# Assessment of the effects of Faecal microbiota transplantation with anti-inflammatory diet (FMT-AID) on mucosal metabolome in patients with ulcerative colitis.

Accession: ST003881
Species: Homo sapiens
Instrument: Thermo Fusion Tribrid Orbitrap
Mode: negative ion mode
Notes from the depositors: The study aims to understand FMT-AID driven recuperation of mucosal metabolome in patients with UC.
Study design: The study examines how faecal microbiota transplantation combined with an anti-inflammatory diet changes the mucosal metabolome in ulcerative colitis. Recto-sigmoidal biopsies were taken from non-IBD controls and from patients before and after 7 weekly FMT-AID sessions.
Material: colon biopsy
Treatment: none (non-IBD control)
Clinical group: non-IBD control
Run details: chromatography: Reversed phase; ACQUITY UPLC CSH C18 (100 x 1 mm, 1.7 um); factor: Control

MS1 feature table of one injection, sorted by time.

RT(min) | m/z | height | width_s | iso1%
12.75 | 167.8366 | 4.6e4 | 46 | -
12.75 | 221.8425 | 4.3e4 | 59 | -
12.75 | 160.8419 | 3.6e4 | 62 | -
12.75 | 136.8629 | 2.2e4 | 16 | -
12.75 | 187.8736 | 1.6e4 | 62 | -
12.75 | 172.8679 | 1.1e4 | 82 | -
12.75 | 213.8798 | 1.1e4 | 71 | -
12.78 | 255.8222 | 7.6e4 | 50 | -
12.78 | 207.8367 | 4.7e4 | 50 | -
12.78 | 134.8659 | 2.7e4 | 70 | -
12.78 | 125.8730 | 1.7e4 | 59 | -
12.78 | 170.8708 | 1.6e4 | 71 | -
12.78 | 155.8655 | 1.1e4 | 52 | -
12.78 | 324.5294 | 1.1e4 | 62 | -
12.78 | 195.9132 | 6.4e3 | 11 | -
12.81 | 163.8973 | 4.4e4 | 78 | -
12.81 | 91.0130 | 3.7e4 | 16 | -
12.81 | 169.8335 | 3.7e4 | 43 | -
12.81 | 171.8319 | 1.6e4 | 28 | -
12.81 | 209.8338 | 1.4e4 | 52 | -
12.81 | 90.9950 | 1.2e4 | 43 | -
12.81 | 176.9006 | 8.7e3 | 66 | -
12.84 | 215.8685 | 6.9e4 | 57 | -
12.84 | 221.0104 | 9.6e3 | 41 | -
12.84 | 164.8971 | 6.5e3 | 14 | -
12.84 | 168.0302 | 6.5e3 | 20 | -
12.87 | 217.8656 | 4.2e4 | 57 | -
12.87 | 171.8309 | 9.5e3 | 48 | -
12.87 | 232.9446 | 6.5e3 | 11 | -
12.90 | 244.8882 | 9.8e3 | 68 | -
12.93 | 136.8916 | 4.2e4 | 68 | -
12.93 | 90.9934 | 3.0e4 | 18 | -
12.93 | 238.8711 | 1.1e4 | 86 | -
12.93 | 385.8677 | 8.7e3 | 23 | -
12.93 | 378.8581 | 7.8e3 | 20 | -
12.93 | 216.8893 | 7.6e3 | 46 | -
12.93 | 195.0510 | 6.3e3 | 12 | -
12.96 | 162.8390 | 3.1e4 | 62 | -
12.96 | 489.5715 | 1.2e4 | 39 | -
12.96 | 306.8588 | 9.1e3 | 48 | -
